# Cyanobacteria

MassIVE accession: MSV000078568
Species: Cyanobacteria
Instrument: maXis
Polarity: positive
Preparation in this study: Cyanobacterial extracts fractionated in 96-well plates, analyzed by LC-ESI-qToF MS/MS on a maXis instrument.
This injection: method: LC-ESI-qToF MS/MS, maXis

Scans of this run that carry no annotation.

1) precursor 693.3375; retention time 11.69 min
(439.237 | 100), (440.239 | 58), (299.194 | 56), (226.951 | 39), (690.784 | 37), (691.439 | 35), (425.458 | 34), (181.047 | 34), (441.250 | 32), (528.238 | 32), (342.355 | 31), (511.331 | 31), (518.510 | 31), (495.580 | 30), (216.918 | 29), (174.074 | 27), (339.328 | 27), (690.514 | 27)

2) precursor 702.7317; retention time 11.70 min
(430.910 | 100), (226.948 | 80), (362.921 | 32), (698.976 | 26), (566.888 | 23), (699.495 | 18), (158.962 | 14), (431.914 | 14), (403.208 | 13), (498.901 | 13), (271.074 | 12), (401.946 | 11), (364.999 | 11), (432.923 | 10), (227.954 | 10), (496.338 | 9), (563.462 | 9), (699.961 | 9)

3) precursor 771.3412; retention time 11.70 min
(226.950 | 100), (498.898 | 43), (634.875 | 27), (158.964 | 23), (702.865 | 16), (362.926 | 15), (430.909 | 13), (227.968 | 12), (709.019 | 11), (566.885 | 10), (404.316 | 10), (652.403 | 10), (247.207 | 10), (431.914 | 9), (767.505 | 9), (287.229 | 9), (327.222 | 9), (379.219 | 9)

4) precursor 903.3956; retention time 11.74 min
(625.263 | 100), (538.257 | 98), (565.239 | 63), (226.950 | 62), (566.247 | 50), (503.244 | 46), (626.265 | 44), (607.252 | 39), (537.247 | 35), (581.275 | 31), (608.268 | 30), (521.252 | 27), (885.553 | 23), (522.248 | 21), (539.261 | 20), (624.254 | 18), (886.547 | 18), (294.941 | 17)

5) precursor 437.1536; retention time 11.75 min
(434.284 | 100), (435.285 | 71), (371.158 | 44), (150.126 | 36), (325.160 | 35), (243.285 | 32), (314.097 | 32), (374.266 | 30), (242.280 | 29), (435.216 | 29), (214.121 | 27), (372.171 | 27), (169.859 | 26), (188.989 | 26), (272.095 | 26), (300.976 | 26), (321.147 | 26), (137.114 | 25)

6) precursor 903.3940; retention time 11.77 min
(625.265 | 100), (538.259 | 85), (521.255 | 58), (226.950 | 50), (565.244 | 49), (607.252 | 44), (626.263 | 44), (503.240 | 42), (537.253 | 41), (362.925 | 32), (566.249 | 31), (608.252 | 28), (539.263 | 24), (581.272 | 23), (582.277 | 19), (504.248 | 19), (839.488 | 18), (886.556 | 18)

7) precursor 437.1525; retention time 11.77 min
(434.285 | 100), (109.104 | 70), (231.075 | 50), (371.162 | 50), (434.375 | 50), (310.353 | 46), (195.118 | 43), (300.978 | 42), (435.347 | 41), (270.329 | 40), (299.926 | 39), (149.024 | 37), (282.051 | 37), (435.215 | 37), (434.176 | 36), (242.275 | 35), (434.720 | 35), (392.195 | 34)

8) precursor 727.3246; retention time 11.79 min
(685.434 | 100), (226.954 | 99), (686.437 | 74), (725.596 | 52), (200.954 | 48), (292.243 | 41), (421.182 | 40), (224.123 | 39), (362.935 | 36), (227.949 | 35), (323.051 | 35), (359.291 | 35), (439.250 | 35), (163.074 | 35), (681.677 | 34), (690.477 | 34), (724.489 | 34), (725.494 | 34)

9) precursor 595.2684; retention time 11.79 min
(226.947 | 100), (593.585 | 72), (139.109 | 62), (592.352 | 62), (127.038 | 61), (254.283 | 58), (186.078 | 56), (513.246 | 56), (252.872 | 55), (253.062 | 55), (256.913 | 55), (170.960 | 54), (525.281 | 54), (197.195 | 52), (592.408 | 52), (372.951 | 51), (461.044 | 51), (559.829 | 51)

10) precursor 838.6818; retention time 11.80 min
(226.949 | 100), (583.249 | 41), (498.903 | 28), (566.891 | 28), (158.962 | 24), (702.861 | 24), (362.933 | 21), (430.908 | 20), (770.842 | 20), (584.275 | 16), (228.967 | 16), (136.114 | 15), (772.487 | 14), (835.637 | 14), (703.523 | 14), (835.515 | 14), (341.070 | 13), (617.512 | 13)

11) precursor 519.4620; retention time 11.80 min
(517.372 | 100), (226.953 | 77), (214.086 | 44), (263.173 | 40), (270.277 | 37), (449.927 | 36), (210.119 | 35), (240.262 | 35), (164.107 | 34), (270.309 | 34), (517.425 | 33), (503.293 | 32), (287.055 | 31), (451.245 | 31), (474.440 | 31), (485.298 | 31), (517.538 | 31), (315.227 | 30)

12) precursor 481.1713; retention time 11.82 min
(441.296 | 100), (442.300 | 26), (479.265 | 17), (443.307 | 14), (209.044 | 14), (252.264 | 14), (366.408 | 14), (369.312 | 13), (434.358 | 13), (442.997 | 13), (141.165 | 12), (242.280 | 12), (479.175 | 12), (125.130 | 12), (394.208 | 12), (479.357 | 12), (256.262 | 11), (433.334 | 11)

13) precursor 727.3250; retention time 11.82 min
(685.439 | 100), (687.440 | 78), (725.465 | 77), (725.640 | 73), (200.945 | 69), (524.833 | 62), (725.539 | 60), (217.121 | 58), (226.948 | 57), (686.429 | 53), (175.145 | 52), (514.315 | 50), (232.104 | 47), (725.397 | 41), (109.062 | 41), (724.468 | 41), (388.845 | 40), (265.965 | 39)

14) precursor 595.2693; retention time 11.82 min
(287.149 | 100), (492.567 | 84), (515.796 | 84), (593.507 | 81), (357.174 | 71), (525.290 | 68), (593.359 | 68), (266.966 | 66), (304.971 | 66), (337.225 | 65), (158.965 | 64), (189.081 | 61), (199.110 | 61), (184.891 | 60), (218.916 | 60), (265.961 | 60), (563.377 | 57), (564.257 | 57)

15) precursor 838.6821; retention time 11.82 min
(226.950 | 100), (566.891 | 30), (583.248 | 30), (362.928 | 29), (430.914 | 22), (158.964 | 22), (634.871 | 18), (702.864 | 15), (835.495 | 12), (772.482 | 12), (771.484 | 11), (227.957 | 10), (379.272 | 10), (584.249 | 10), (792.765 | 9), (617.516 | 9), (319.761 | 9), (279.193 | 9)

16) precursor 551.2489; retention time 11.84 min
(481.260 | 100), (549.329 | 35), (548.382 | 34), (282.318 | 30), (548.450 | 28), (200.119 | 27), (549.431 | 27), (254.170 | 24), (520.573 | 23), (150.128 | 22), (254.250 | 22), (482.264 | 22), (505.754 | 22), (506.703 | 22), (131.086 | 22), (260.950 | 22), (508.263 | 22), (126.107 | 21)

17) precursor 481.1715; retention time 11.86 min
(441.298 | 100), (442.294 | 27), (479.171 | 17), (289.707 | 16), (397.151 | 14), (226.948 | 13), (479.396 | 13), (209.058 | 13), (141.165 | 12), (275.945 | 12), (361.179 | 12), (377.228 | 12), (443.313 | 11), (478.544 | 11), (478.736 | 11), (307.187 | 11), (228.276 | 11), (478.431 | 11)

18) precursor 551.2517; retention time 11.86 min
(481.264 | 100), (287.139 | 54), (549.330 | 47), (549.586 | 47), (309.169 | 44), (548.259 | 39), (465.246 | 35), (151.122 | 33), (270.305 | 33), (305.218 | 32), (158.968 | 31), (163.936 | 31), (127.038 | 30), (270.276 | 30), (548.339 | 30), (254.283 | 30), (467.178 | 30), (130.079 | 29)

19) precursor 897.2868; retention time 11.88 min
(625.263 | 100), (538.252 | 92), (565.244 | 86), (537.248 | 55), (606.248 | 53), (277.083 | 51), (521.249 | 51), (503.243 | 50), (895.716 | 49), (607.252 | 48), (581.273 | 43), (226.952 | 43), (319.083 | 33), (480.547 | 31), (362.924 | 28), (466.241 | 28), (893.661 | 28), (354.910 | 27)

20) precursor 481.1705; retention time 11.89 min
(441.294 | 100), (443.302 | 25), (142.936 | 20), (479.201 | 19), (130.156 | 18), (479.267 | 17), (416.327 | 15), (264.174 | 14), (256.265 | 14), (398.158 | 14), (238.068 | 13), (293.161 | 13), (478.530 | 13), (479.325 | 13), (361.246 | 13), (369.124 | 13), (447.232 | 13), (205.072 | 12)

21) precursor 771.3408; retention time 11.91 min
(226.950 | 100), (430.909 | 70), (498.900 | 48), (158.964 | 33), (362.924 | 26), (634.868 | 23), (525.840 | 23), (702.857 | 20), (769.597 | 20), (566.893 | 18), (567.879 | 17), (360.240 | 17), (769.542 | 17), (625.919 | 16), (768.678 | 16), (159.973 | 16), (626.427 | 15), (291.236 | 14)

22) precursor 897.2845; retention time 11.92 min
(625.261 | 100), (565.240 | 91), (538.255 | 64), (537.243 | 55), (226.949 | 44), (277.084 | 36), (607.252 | 36), (581.275 | 34), (335.125 | 32), (547.230 | 26), (503.240 | 24), (291.099 | 24), (521.248 | 23), (885.546 | 23), (377.130 | 23), (319.086 | 22), (158.965 | 21), (413.221 | 20)

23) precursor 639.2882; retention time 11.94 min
(637.410 | 100), (158.961 | 98), (569.316 | 66), (230.993 | 58), (362.926 | 57), (504.928 | 53), (455.306 | 53), (296.990 | 51), (363.931 | 50), (122.095 | 50), (311.291 | 50), (636.412 | 47), (636.981 | 45), (228.952 | 44), (469.321 | 43), (274.150 | 41), (410.171 | 40), (592.392 | 40)

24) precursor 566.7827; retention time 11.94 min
(226.950 | 100), (430.912 | 88), (362.926 | 65), (294.937 | 59), (522.562 | 43), (523.564 | 42), (158.964 | 39), (564.600 | 22), (477.365 | 22), (107.091 | 20), (119.089 | 20), (363.928 | 19), (510.550 | 19), (129.117 | 17), (182.102 | 17), (467.259 | 17), (260.931 | 17), (563.849 | 17)

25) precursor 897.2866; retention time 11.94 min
(625.263 | 100), (537.247 | 48), (538.254 | 38), (565.245 | 35), (581.273 | 34), (226.951 | 34), (521.255 | 33), (277.081 | 28), (319.094 | 19), (607.257 | 19), (885.556 | 18), (503.242 | 18), (566.253 | 17), (606.241 | 17), (624.256 | 15), (152.110 | 14), (265.970 | 13), (291.099 | 12)

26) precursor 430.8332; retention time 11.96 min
(226.951 | 100), (158.963 | 33), (429.315 | 17), (294.933 | 11), (311.293 | 10), (362.922 | 9), (428.732 | 9), (428.300 | 8), (429.215 | 7), (227.949 | 7), (160.969 | 7), (161.027 | 7), (228.950 | 7), (90.978 | 7), (159.966 | 6), (374.276 | 6), (429.161 | 6), (345.156 | 5)

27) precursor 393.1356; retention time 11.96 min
(391.241 | 100), (313.156 | 83), (101.114 | 74), (158.964 | 71), (390.262 | 70), (129.067 | 68), (172.109 | 64), (226.946 | 61), (189.051 | 59), (271.934 | 59), (218.907 | 57), (391.195 | 57), (374.851 | 52)

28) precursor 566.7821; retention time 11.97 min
(362.922 | 100), (226.949 | 99), (158.962 | 77), (522.557 | 46), (430.908 | 35), (294.936 | 28), (282.306 | 26), (265.961 | 20), (521.587 | 20), (183.119 | 19), (498.906 | 19), (541.816 | 18), (173.087 | 17), (363.011 | 16), (239.141 | 16), (304.117 | 16), (421.226 | 16), (90.974 | 15)

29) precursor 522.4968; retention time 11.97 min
(520.566 | 100), (270.317 | 80), (519.561 | 79), (520.811 | 67), (485.821 | 61), (226.954 | 58), (518.321 | 56), (284.286 | 54), (254.285 | 50), (330.839 | 50), (320.854 | 49), (200.105 | 48), (366.382 | 48), (488.300 | 47), (133.085 | 45), (139.120 | 45), (340.356 | 45), (257.101 | 43)

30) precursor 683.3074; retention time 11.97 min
(226.951 | 100), (681.414 | 68), (550.428 | 66), (379.920 | 58), (680.459 | 50), (529.255 | 49), (148.044 | 48), (244.945 | 48), (190.092 | 46), (243.119 | 46), (262.134 | 43), (264.931 | 43), (413.300 | 43), (471.354 | 43), (428.222 | 42), (214.147 | 41), (361.841 | 41), (613.327 | 41)

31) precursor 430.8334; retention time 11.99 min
(226.953 | 100), (429.316 | 18), (227.952 | 15), (158.963 | 14), (311.295 | 12), (189.024 | 10), (252.888 | 9), (222.146 | 8), (371.239 | 8), (411.208 | 8), (428.257 | 8), (312.298 | 7), (93.073 | 7), (149.024 | 7), (159.968 | 7), (429.161 | 7), (141.049 | 7), (429.245 | 7)

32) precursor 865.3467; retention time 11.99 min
(583.255 | 100), (226.952 | 84), (584.253 | 79), (318.112 | 74), (862.554 | 70), (430.919 | 65), (585.275 | 52), (609.266 | 51), (610.261 | 44), (863.497 | 40), (449.361 | 39), (427.876 | 38), (861.570 | 36), (324.909 | 35), (602.396 | 34), (350.270 | 34), (435.350 | 34), (390.866 | 32)

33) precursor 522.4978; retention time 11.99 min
(520.568 | 100), (519.555 | 81), (270.316 | 70), (520.299 | 66), (270.272 | 57), (268.296 | 55), (388.869 | 52), (287.126 | 47), (300.978 | 47), (184.897 | 45), (476.258 | 45), (441.297 | 44), (492.553 | 44), (424.397 | 43), (182.900 | 41), (391.249 | 41), (362.193 | 40), (519.410 | 40)

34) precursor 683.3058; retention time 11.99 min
(681.421 | 100), (680.409 | 90), (478.218 | 87), (163.119 | 86), (379.116 | 86), (430.910 | 80), (640.733 | 80), (325.067 | 77), (679.514 | 77), (270.983 | 70), (197.058 | 69), (256.240 | 69), (151.135 | 68), (275.965 | 68), (547.357 | 68), (343.141 | 66), (619.377 | 66), (517.086 | 65)

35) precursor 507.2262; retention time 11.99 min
(437.236 | 100), (505.301 | 59), (438.248 | 51), (505.147 | 45), (505.335 | 44), (195.182 | 38), (437.291 | 37), (505.375 | 36), (271.334 | 35), (257.273 | 34), (441.293 | 33), (112.050 | 31), (165.013 | 31), (266.969 | 31), (260.125 | 31), (167.036 | 30), (287.166 | 30), (321.093 | 30)

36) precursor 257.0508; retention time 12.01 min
(255.118 | 100), (186.919 | 79), (255.193 | 69), (240.161 | 67), (159.102 | 61), (173.085 | 61), (213.013 | 61), (52.909 | 54), (229.041 | 54), (191.856 | 51), (255.145 | 51), (192.007 | 50), (187.060 | 45), (257.055 | 43)

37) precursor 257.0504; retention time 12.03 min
(255.182 | 100), (239.147 | 93), (191.029 | 86), (159.096 | 75), (195.099 | 68), (255.123 | 65), (257.047 | 65), (90.980 | 60), (212.090 | 56), (241.152 | 53), (190.908 | 50), (255.082 | 49)

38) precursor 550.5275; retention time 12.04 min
(481.262 | 100), (547.580 | 51), (254.279 | 50), (548.594 | 50), (482.258 | 45), (464.523 | 41), (401.944 | 40), (178.118 | 39), (243.941 | 35), (547.822 | 32), (221.071 | 31), (215.085 | 30), (444.125 | 29), (447.903 | 29), (479.157 | 29), (519.786 | 29), (503.249 | 28), (318.269 | 27)

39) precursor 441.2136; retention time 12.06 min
(438.240 | 100), (438.498 | 62), (439.341 | 25), (371.168 | 23), (248.147 | 18), (439.240 | 17), (165.071 | 16), (366.255 | 16), (370.138 | 15), (215.044 | 15), (199.051 | 14), (324.887 | 14), (336.275 | 14), (439.500 | 14), (158.960 | 13), (351.178 | 13), (383.214 | 13), (299.155 | 13)

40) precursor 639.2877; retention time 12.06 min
(637.439 | 100), (283.259 | 80), (122.095 | 57), (637.392 | 52), (569.316 | 46), (226.959 | 44), (236.162 | 43), (283.301 | 42), (553.285 | 42), (592.327 | 42), (435.079 | 41), (339.336 | 40), (636.368 | 39), (449.199 | 38), (473.226 | 38), (158.960 | 37), (237.086 | 37), (301.198 | 37)

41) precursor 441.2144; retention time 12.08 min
(439.502 | 100), (438.236 | 55), (438.501 | 51), (373.237 | 49), (371.165 | 47), (439.232 | 45), (401.284 | 35), (439.269 | 34), (385.397 | 31), (352.285 | 29), (438.348 | 29), (384.374 | 28), (236.988 | 28), (170.962 | 27), (265.965 | 27), (399.238 | 26), (357.121 | 25), (400.882 | 25)

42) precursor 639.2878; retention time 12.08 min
(569.314 | 100), (226.948 | 98), (628.909 | 64), (165.020 | 62), (637.696 | 61), (432.911 | 57), (553.330 | 56), (300.980 | 54), (523.601 | 52), (301.228 | 51), (282.276 | 50), (636.908 | 50), (430.917 | 48), (513.267 | 48), (171.058 | 47), (158.965 | 46), (213.142 | 46), (230.104 | 46)

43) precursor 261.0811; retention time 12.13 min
(259.118 | 100), (259.150 | 91), (187.051 | 84), (259.277 | 58), (175.110 | 48), (191.004 | 47), (257.805 | 44), (190.127 | 42), (127.031 | 39), (259.078 | 39)

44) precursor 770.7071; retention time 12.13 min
(226.950 | 100), (498.903 | 61), (430.910 | 44), (362.922 | 31), (634.872 | 31), (566.887 | 30), (158.961 | 25), (767.716 | 19), (227.956 | 16), (700.539 | 15), (768.753 | 15), (703.625 | 13), (525.661 | 13), (545.090 | 13), (130.154 | 13), (189.073 | 12), (331.211 | 12), (189.826 | 12)

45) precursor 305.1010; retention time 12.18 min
(303.051 | 100), (129.951 | 40), (261.070 | 39), (303.102 | 37), (303.011 | 36), (247.092 | 35), (148.980 | 34), (235.061 | 34), (302.901 | 31), (221.044 | 29)

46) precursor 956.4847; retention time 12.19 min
(591.083 | 100), (869.297 | 51), (592.093 | 48), (226.885 | 32), (430.786 | 24), (870.307 | 20), (590.087 | 19), (841.323 | 18), (871.312 | 16), (558.063 | 14), (532.086 | 13), (559.065 | 13), (531.083 | 12), (770.405 | 12), (715.242 | 11), (770.642 | 11), (560.070 | 10), (165.082 | 10)

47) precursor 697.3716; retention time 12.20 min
(430.660 | 100), (226.818 | 59), (362.716 | 57), (311.109 | 48), (694.065 | 48), (498.610 | 43), (695.059 | 30), (634.498 | 28), (566.560 | 27), (158.871 | 26), (197.862 | 21), (202.002 | 21), (662.048 | 21), (334.019 | 20), (138.995 | 19), (522.793 | 19), (429.760 | 19), (294.774 | 19)

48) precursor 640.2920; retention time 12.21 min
(568.994 | 100), (226.821 | 85), (510.261 | 59), (638.278 | 54), (168.990 | 47), (271.002 | 41), (330.986 | 41), (436.686 | 40), (122.028 | 38), (368.971 | 37), (637.084 | 37), (311.136 | 35), (638.235 | 34), (196.820 | 34), (317.026 | 34), (362.727 | 33), (370.164 | 33), (413.803 | 33)

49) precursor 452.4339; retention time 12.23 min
(450.051 | 100), (449.947 | 92), (413.028 | 90), (384.937 | 80), (200.024 | 73), (360.017 | 71), (201.018 | 64), (450.150 | 64), (228.129 | 61), (437.107 | 61), (450.487 | 59), (214.124 | 44)

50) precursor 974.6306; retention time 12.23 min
(226.815 | 100), (362.707 | 38), (430.653 | 26), (702.449 | 23), (971.969 | 18), (838.348 | 17), (509.265 | 14), (841.367 | 14), (634.501 | 13), (294.765 | 13), (498.592 | 12), (390.039 | 11), (840.319 | 11), (122.025 | 10), (228.818 | 10), (294.840 | 10), (496.281 | 10), (654.954 | 10)

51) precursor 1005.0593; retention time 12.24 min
(1002.651 | 100), (494.271 | 57), (495.275 | 37), (226.817 | 32), (865.008 | 22), (702.433 | 18), (354.856 | 15), (865.973 | 15), (1003.068 | 14), (362.706 | 14), (300.996 | 13), (330.055 | 13), (961.980 | 13), (630.951 | 13), (354.693 | 12), (320.672 | 12), (359.847 | 11), (352.990 | 11)

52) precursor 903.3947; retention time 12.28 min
(625.263 | 100), (538.258 | 85), (537.249 | 83), (565.244 | 76), (226.950 | 72), (626.271 | 66), (539.261 | 63), (566.246 | 56), (503.237 | 45), (607.252 | 44), (770.847 | 34), (901.579 | 28), (702.870 | 26), (581.272 | 25), (901.591 | 25), (521.257 | 25), (885.551 | 24), (430.916 | 23)

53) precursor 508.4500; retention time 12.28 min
(284.294 | 100), (256.262 | 80), (441.291 | 24), (464.518 | 20), (506.564 | 19), (440.176 | 18), (505.319 | 17), (442.312 | 16), (505.523 | 16), (424.275 | 15), (172.114 | 15), (439.162 | 15), (469.333 | 15), (186.093 | 14), (378.996 | 14), (506.323 | 14), (471.122 | 14), (226.944 | 13)

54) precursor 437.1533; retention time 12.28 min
(434.283 | 100), (435.277 | 63), (185.889 | 52), (435.213 | 47), (375.279 | 43), (165.018 | 42), (372.970 | 38), (406.717 | 38), (185.908 | 38), (129.989 | 37), (233.072 | 37), (252.869 | 37), (301.095 | 36), (302.177 | 36), (391.234 | 36), (435.338 | 34), (435.429 | 34), (291.162 | 33)

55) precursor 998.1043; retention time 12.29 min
(494.564 | 100), (371.103 | 51), (355.068 | 43), (429.090 | 32), (445.117 | 29), (495.564 | 23), (357.069 | 20), (356.066 | 20), (865.512 | 16), (207.032 | 15), (285.011 | 15), (281.051 | 14), (503.101 | 14), (373.088 | 13), (415.036 | 13), (359.027 | 13), (372.108 | 13), (964.244 | 13)

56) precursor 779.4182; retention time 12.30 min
(523.324 | 100), (497.307 | 50), (524.328 | 32), (777.568 | 32), (247.243 | 30), (226.952 | 23), (313.274 | 23), (265.959 | 23), (304.976 | 18), (498.311 | 17), (177.169 | 16), (121.104 | 16), (508.944 | 16), (418.301 | 15), (258.034 | 15), (99.043 | 14), (127.039 | 14), (668.451 | 14)

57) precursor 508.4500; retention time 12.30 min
(256.265 | 100), (284.291 | 87), (257.269 | 72), (285.299 | 71), (439.244 | 60), (437.239 | 59), (506.559 | 57), (102.096 | 49), (470.325 | 47), (200.095 | 45), (438.245 | 41), (340.354 | 40), (382.192 | 39), (188.079 | 36), (219.032 | 36), (388.320 | 35), (505.252 | 34), (441.288 | 34)

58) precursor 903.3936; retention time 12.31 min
(226.952 | 100), (625.272 | 59), (538.255 | 42), (565.246 | 37), (607.255 | 32), (430.922 | 28), (566.251 | 26), (503.244 | 25), (537.248 | 24), (770.849 | 22), (539.258 | 18), (626.270 | 17), (885.556 | 17), (283.256 | 16), (838.848 | 16), (579.259 | 15), (799.535 | 15), (498.898 | 14)

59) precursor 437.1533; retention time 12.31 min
(434.290 | 100), (317.200 | 68), (184.889 | 65), (166.995 | 64), (99.041 | 63), (394.173 | 63), (230.970 | 62), (286.295 | 60), (301.145 | 59), (306.162 | 56), (371.171 | 54), (311.294 | 53), (367.187 | 53), (187.066 | 52), (168.136 | 51), (391.274 | 51), (252.870 | 47), (300.962 | 46)

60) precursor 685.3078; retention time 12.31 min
(683.436 | 100), (430.084 | 15), (429.091 | 12), (285.012 | 12), (445.121 | 12), (341.008 | 11), (683.648 | 11), (221.082 | 10), (511.929 | 10), (683.292 | 10), (240.097 | 9), (401.009 | 9), (503.308 | 9), (614.341 | 9), (273.088 | 8), (431.089 | 8), (405.428 | 8), (474.940 | 8)

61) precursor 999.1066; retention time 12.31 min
(355.071 | 100), (494.565 | 84), (371.102 | 78), (356.070 | 58), (281.051 | 47), (297.084 | 45), (285.009 | 42), (372.102 | 39), (964.267 | 30), (359.028 | 29), (865.514 | 28), (431.083 | 27), (225.042 | 26), (445.118 | 25), (495.574 | 24), (342.020 | 23), (503.113 | 22), (147.065 | 21)

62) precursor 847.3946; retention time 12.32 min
(779.568 | 100), (780.563 | 52), (843.529 | 24), (226.949 | 20), (523.324 | 18), (497.314 | 16), (299.076 | 14), (781.578 | 11), (845.618 | 11), (801.545 | 11), (275.163 | 10), (617.512 | 10), (434.958 | 9), (441.296 | 9), (844.515 | 9), (377.098 | 9), (844.669 | 9), (441.342 | 8)

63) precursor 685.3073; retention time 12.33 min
(683.438 | 100), (429.088 | 19), (597.319 | 13), (497.279 | 13), (683.365 | 11), (357.069 | 11), (214.115 | 10), (299.062 | 10), (409.757 | 9), (208.033 | 9), (226.958 | 9), (481.274 | 9), (496.261 | 9), (292.203 | 8), (683.600 | 8), (156.072 | 8), (221.084 | 8), (229.059 | 8)

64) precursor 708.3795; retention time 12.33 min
(495.266 | 100), (663.452 | 75), (551.328 | 62), (496.270 | 46), (552.332 | 24), (664.453 | 23), (607.394 | 18), (439.203 | 13), (362.926 | 11), (440.206 | 9), (609.401 | 8), (674.522 | 8), (497.276 | 7), (640.400 | 7), (265.960 | 7), (226.948 | 7), (705.367 | 7), (665.463 | 6)

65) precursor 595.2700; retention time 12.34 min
(525.283 | 100), (313.278 | 75), (226.948 | 68), (577.518 | 54), (339.287 | 53), (526.280 | 50), (438.274 | 50), (179.192 | 49), (563.337 | 47), (563.871 | 47), (591.846 | 47), (579.523 | 45), (593.493 | 43), (282.315 | 42), (362.945 | 40), (532.544 | 39), (593.401 | 38), (406.220 | 37)

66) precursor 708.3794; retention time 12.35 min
(495.266 | 100), (663.453 | 85), (551.326 | 66), (664.457 | 35), (496.268 | 28), (439.202 | 26), (607.392 | 25), (552.328 | 21), (608.385 | 12), (673.507 | 10), (674.520 | 8), (665.460 | 8), (497.268 | 7), (327.078 | 6), (440.207 | 6), (666.459 | 6), (226.953 | 5), (609.399 | 5)

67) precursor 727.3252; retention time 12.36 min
(685.437 | 100), (686.438 | 42), (687.442 | 13)

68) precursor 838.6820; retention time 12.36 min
(226.950 | 100), (173.079 | 72), (174.083 | 23), (158.963 | 22), (294.942 | 16), (702.865 | 16), (362.926 | 15), (566.893 | 15), (430.927 | 13), (771.497 | 12), (265.960 | 11), (634.879 | 10), (228.953 | 10), (617.501 | 9), (363.932 | 9), (529.022 | 9), (133.079 | 8), (364.929 | 8)

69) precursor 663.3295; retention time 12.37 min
(495.267 | 100), (439.206 | 91), (440.205 | 52), (607.388 | 49), (226.951 | 48), (551.326 | 43), (362.925 | 33), (430.913 | 27), (608.392 | 26), (383.136 | 24), (661.492 | 21), (497.273 | 18), (550.481 | 18), (661.350 | 18), (587.888 | 17), (496.270 | 17), (646.646 | 16), (660.937 | 16)

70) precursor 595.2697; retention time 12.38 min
(525.286 | 100), (339.291 | 85), (226.955 | 49), (313.269 | 47), (90.976 | 43), (331.173 | 40), (184.886 | 39), (165.162 | 37), (201.101 | 35), (538.636 | 35), (527.294 | 34), (173.085 | 33), (283.262 | 31), (388.853 | 30), (495.295 | 30), (312.323 | 29), (158.961 | 29), (227.952 | 29)

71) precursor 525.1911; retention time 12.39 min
(522.595 | 100), (523.599 | 40), (391.935 | 13), (216.918 | 13), (523.326 | 13), (268.314 | 12), (339.169 | 11), (523.263 | 11), (306.248 | 11), (319.097 | 10), (184.881 | 10), (503.258 | 10), (437.205 | 10), (252.877 | 9), (460.122 | 9), (284.301 | 9), (456.314 | 9), (394.448 | 9)

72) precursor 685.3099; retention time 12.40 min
(683.436 | 100), (429.092 | 47), (664.458 | 38), (665.461 | 27), (147.064 | 19)

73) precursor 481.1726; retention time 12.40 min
(441.298 | 100), (442.299 | 65), (412.242 | 47), (478.279 | 45), (188.096 | 44), (479.543 | 42), (448.780 | 35), (255.801 | 32), (330.377 | 32), (307.116 | 31), (284.177 | 30), (478.776 | 30), (479.211 | 28), (479.327 | 28), (270.984 | 27), (478.513 | 27), (243.948 | 25)

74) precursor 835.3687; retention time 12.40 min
(173.078 | 100), (226.949 | 23), (174.083 | 14), (566.896 | 12), (430.911 | 10), (685.434 | 5), (175.120 | 5), (634.868 | 5), (699.539 | 4)
